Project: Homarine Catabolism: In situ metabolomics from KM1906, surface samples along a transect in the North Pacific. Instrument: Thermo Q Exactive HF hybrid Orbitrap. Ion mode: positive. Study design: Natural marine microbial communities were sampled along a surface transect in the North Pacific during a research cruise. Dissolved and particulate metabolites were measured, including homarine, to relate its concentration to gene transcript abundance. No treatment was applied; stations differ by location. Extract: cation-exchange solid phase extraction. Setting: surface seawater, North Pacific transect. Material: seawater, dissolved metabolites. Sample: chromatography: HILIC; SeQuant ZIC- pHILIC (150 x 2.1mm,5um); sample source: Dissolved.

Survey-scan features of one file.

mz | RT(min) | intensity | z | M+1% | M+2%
171.959 | 13.23 | 1.6e4 | - | - | -
208.934 | 13.23 | 1.4e4 | - | - | -
186.944 | 13.25 | 3.5e4 | - | - | -
477.869 | 13.25 | 1.9e4 | - | - | -
197.009 | 13.25 | 1.7e4 | - | - | -
250.892 | 13.25 | 1.6e4 | - | - | -
101.079 | 13.26 | 1.5e4 | - | - | -
219.936 | 13.28 | 1.8e4 | - | - | -
357.880 | 13.28 | 1.6e4 | - | - | -
101.060 | 13.28 | 1.4e4 | - | - | -
478.866 | 13.29 | 5.8e4 | - | - | -
143.011 | 13.29 | 1.9e4 | - | - | -
100.040 | 13.29 | 1.8e4 | - | - | -
304.900 | 13.31 | 3.6e4 | - | - | -
383.877 | 13.31 | 1.9e4 | - | - | -
191.988 | 13.31 | 1.6e4 | - | - | -
169.122 | 13.31 | 1.6e4 | - | - | -
102.034 | 13.37 | 1.7e4 | - | - | -
151.097 | 13.37 | 1.6e4 | - | - | -
304.248 | 13.37 | 1.5e4 | - | - | -
479.863 | 13.39 | 2.4e4 | - | - | -
227.272 | 13.39 | 1.8e4 | - | - | -
173.081 | 13.39 | 1.4e4 | - | - | -
556.843 | 13.43 | 1.7e4 | - | - | -
222.964 | 13.48 | 4.0e4 | - | - | -
268.947 | 13.48 | 1.6e4 | - | - | -
200.982 | 13.50 | 5.1e4 | - | - | -
402.884 | 13.50 | 4.2e4 | - | - | -
457.880 | 13.50 | 2.3e4 | - | - | -
321.914 | 13.50 | 2.2e4 | - | - | -
344.892 | 13.50 | 1.9e4 | - | - | -
582.839 | 13.50 | 1.6e4 | - | - | -
96.958 | 13.51 | 6.7e4 | - | - | -
244.947 | 13.51 | 2.6e4 | - | - | -
382.130 | 13.51 | 1.6e4 | - | - | -
322.910 | 13.53 | 7.1e4 | - | - | -
476.891 | 13.53 | 1.7e4 | - | - | -
435.951 | 13.53 | 1.7e4 | - | - | -
364.866 | 13.53 | 1.4e4 | - | - | -
97.051 | 13.55 | 2.3e4 | - | - | -
100.051 | 13.55 | 1.7e4 | - | - | -
211.169 | 13.55 | 1.6e4 | - | - | -
122.060 | 13.55 | 1.6e4 | - | - | -
97.065 | 13.55 | 1.5e4 | - | - | -
484.870 | 13.55 | 1.5e4 | - | - | -
96.056 | 13.56 | 6.4e4 | - | - | -
96.045 | 13.56 | 5.9e4 | - | - | -
120.056 | 13.56 | 5.2e4 | - | - | -
85.051 | 13.56 | 5.0e4 | - | - | -
69.045 | 13.56 | 4.0e4 | - | - | -
137.057 | 13.56 | 3.9e4 | - | - | -
123.055 | 13.56 | 3.5e4 | - | - | -
218.009 | 13.56 | 2.2e4 | - | - | -
107.061 | 13.56 | 2.2e4 | - | - | -
144.081 | 13.56 | 1.9e4 | - | - | -
227.270 | 13.58 | 1.7e4 | - | - | -
127.062 | 13.58 | 1.5e4 | - | - | -
272.143 | 13.58 | 1.4e4 | - | - | -
77.039 | 13.59 | 3.8e4 | - | - | -
135.067 | 13.59 | 2.2e4 | - | - | -
381.880 | 13.59 | 1.7e4 | - | - | -
155.107 | 13.59 | 1.6e4 | - | - | -
211.062 | 13.59 | 1.5e4 | - | - | -
108.056 | 13.61 | 1.7e4 | - | - | -
115.050 | 13.61 | 1.6e4 | - | - | -
213.077 | 13.63 | 1.8e4 | - | - | -
522.872 | 13.63 | 1.7e4 | - | - | -
362.929 | 13.63 | 1.7e4 | - | - | -
318.028 | 13.63 | 1.5e4 | - | - | -
141.074 | 13.63 | 1.5e4 | - | - | -
158.118 | 13.63 | 1.5e4 | - | - | -
203.956 | 13.64 | 6.6e4 | - | - | -
70.041 | 13.64 | 1.8e4 | - | - | -
84.081 | 13.64 | 1.8e4 | - | - | -
340.348 | 13.64 | 1.5e4 | - | - | -
375.116 | 13.64 | 1.5e4 | - | - | -
120.972 | 13.66 | 3.4e4 | - | - | -
390.964 | 13.66 | 2.1e4 | - | - | -
227.273 | 13.66 | 1.7e4 | - | - | -
382.877 | 13.67 | 5.8e4 | - | - | -
78.956 | 13.67 | 3.5e4 | - | - | -
473.897 | 13.67 | 2.0e4 | - | - | -
228.105 | 13.67 | 1.8e4 | - | - | -
108.081 | 13.67 | 1.7e4 | - | - | -
560.814 | 13.67 | 1.4e4 | - | - | -
482.837 | 13.69 | 2.2e4 | - | - | -
480.862 | 13.69 | 1.7e4 | - | - | -
620.780 | 13.69 | 1.6e4 | - | - | -
212.165 | 13.69 | 1.5e4 | - | - | -
139.050 | 13.69 | 1.4e4 | - | - | -
401.887 | 13.70 | 5.3e4 | - | - | -
422.869 | 13.70 | 4.5e4 | - | - | -
142.948 | 13.70 | 3.8e4 | - | - | -
164.930 | 13.70 | 2.5e4 | - | - | -
123.117 | 13.70 | 1.6e4 | - | - | -
343.154 | 13.70 | 1.5e4 | - | - | -
393.958 | 13.70 | 1.4e4 | - | - | -
395.920 | 13.72 | 3.9e4 | - | - | -
110.060 | 13.72 | 1.7e4 | - | - | -
179.064 | 13.72 | 1.6e4 | - | - | -
213.278 | 13.72 | 1.5e4 | - | - | -
113.060 | 13.75 | 1.5e4 | - | - | -
172.097 | 13.77 | 1.5e4 | - | - | -
124.041 | 13.78 | 2.3e4 | - | - | -
244.933 | 13.78 | 2.2e4 | - | - | -
100.040 | 13.80 | 1.8e4 | - | - | -
140.126 | 13.80 | 1.7e4 | - | - | -
60.058 | 13.81 | 3.9e4 | - | - | -
288.290 | 13.81 | 1.5e4 | - | - | -
143.107 | 13.81 | 1.4e4 | - | - | -
392.960 | 13.83 | 2.1e4 | - | - | -
112.087 | 13.84 | 1.9e4 | - | - | -
169.122 | 13.86 | 1.9e4 | - | - | -
224.022 | 13.86 | 1.7e4 | - | - | -
315.301 | 13.86 | 1.7e4 | - | - | -
127.087 | 13.86 | 1.6e4 | - | - | -
194.988 | 13.87 | 1.9e4 | - | - | -
542.915 | 13.89 | 3.6e4 | - | - | -
642.874 | 13.89 | 2.2e4 | - | - | -
101.079 | 13.89 | 1.5e4 | - | - | -
358.201 | 13.89 | 1.5e4 | - | - | -
330.947 | 13.89 | 1.4e4 | - | - | -
286.957 | 13.91 | 5.1e4 | - | - | -
362.993 | 13.91 | 2.7e4 | - | - | -
246.004 | 13.91 | 2.1e4 | - | - | -
267.986 | 13.91 | 2.0e4 | - | - | -
471.943 | 13.91 | 1.9e4 | - | - | -
442.913 | 13.91 | 1.9e4 | - | - | -
369.135 | 13.91 | 1.8e4 | - | - | -
73.077 | 13.91 | 1.6e4 | - | - | -
72.045 | 13.91 | 1.6e4 | - | - | -
143.011 | 13.91 | 1.6e4 | - | - | -
465.985 | 13.92 | 3.9e4 | - | - | -
313.983 | 13.92 | 2.7e4 | - | - | -
364.935 | 13.92 | 2.6e4 | - | - | -
364.027 | 13.94 | 6.5e4 | - | - | -
318.939 | 13.94 | 4.2e4 | - | - | -
420.930 | 13.94 | 2.1e4 | - | - | -
414.929 | 13.94 | 2.0e4 | - | - | -
96.053 | 13.94 | 1.7e4 | - | - | -
323.001 | 13.94 | 1.6e4 | - | - | -
305.989 | 13.94 | 1.5e4 | - | - | -
186.953 | 13.94 | 1.5e4 | - | - | -
444.003 | 13.94 | 1.5e4 | - | - | -
602.881 | 13.95 | 3.4e4 | - | - | -
284.921 | 13.95 | 1.8e4 | - | - | -
494.017 | 13.95 | 1.7e4 | - | - | -
256.165 | 13.95 | 1.5e4 | - | - | -
308.939 | 13.97 | 5.6e4 | - | - | -
309.973 | 13.97 | 5.0e4 | - | - | -
321.967 | 13.97 | 4.9e4 | - | - | -
262.939 | 13.97 | 3.8e4 | - | - | -
448.959 | 13.97 | 2.8e4 | - | - | -
329.018 | 13.97 | 2.0e4 | - | - | -
461.030 | 13.97 | 1.9e4 | - | - | -
386.904 | 13.97 | 1.5e4 | - | - | -
270.041 | 13.98 | 5.3e4 | - | - | -
524.904 | 13.98 | 5.1e4 | - | - | -
152.128 | 13.98 | 1.9e4 | - | - | -
117.139 | 13.98 | 1.6e4 | - | - | -
387.939 | 14.00 | 3.3e4 | - | - | -
348.050 | 14.00 | 2.1e4 | - | - | -
354.051 | 14.00 | 1.5e4 | - | - | -
227.268 | 14.00 | 1.4e4 | - | - | -
115.076 | 14.01 | 1.6e4 | - | - | -
77.039 | 14.03 | 3.3e4 | - | - | -
182.027 | 14.03 | 1.4e4 | - | - | -
456.883 | 14.05 | 2.7e4 | - | - | -
353.936 | 14.06 | 1.8e4 | - | - | -
304.176 | 14.06 | 1.5e4 | - | - | -
129.957 | 14.08 | 1.6e4 | - | - | -
60.058 | 14.11 | 3.7e4 | - | - | -
440.906 | 14.11 | 1.9e4 | - | - | -
170.154 | 14.11 | 1.8e4 | - | - | -
71.050 | 14.12 | 1.8e4 | - | - | -
452.881 | 14.12 | 1.7e4 | - | - | -
500.891 | 14.12 | 1.6e4 | - | - | -
299.943 | 14.12 | 1.6e4 | - | - | -
102.067 | 14.12 | 1.5e4 | - | - | -
230.916 | 14.14 | 1.4e4 | - | - | -
134.967 | 14.16 | 4.3e4 | - | - | -
220.925 | 14.16 | 3.5e4 | - | - | -
375.938 | 14.16 | 1.8e4 | - | - | -
140.107 | 14.16 | 1.6e4 | - | - | -
156.949 | 14.19 | 3.7e4 | - | - | -
442.860 | 14.19 | 1.7e4 | - | - | -
393.958 | 14.19 | 1.5e4 | - | - | -
289.248 | 14.20 | 1.5e4 | - | - | -
338.885 | 14.22 | 2.0e4 | - | - | -
357.098 | 14.22 | 1.7e4 | - | - | -
360.868 | 14.22 | 1.6e4 | - | - | -
198.896 | 14.22 | 1.4e4 | - | - | -
204.913 | 14.23 | 6.5e4 | - | - | -
420.877 | 14.23 | 4.1e4 | - | - | -
378.906 | 14.23 | 3.7e4 | - | - | -
520.837 | 14.23 | 2.4e4 | - | - | -
270.885 | 14.23 | 1.8e4 | - | - | -
66.035 | 14.23 | 1.6e4 | - | - | -
295.973 | 14.23 | 1.6e4 | - | - | -
576.832 | 14.23 | 1.6e4 | - | - | -
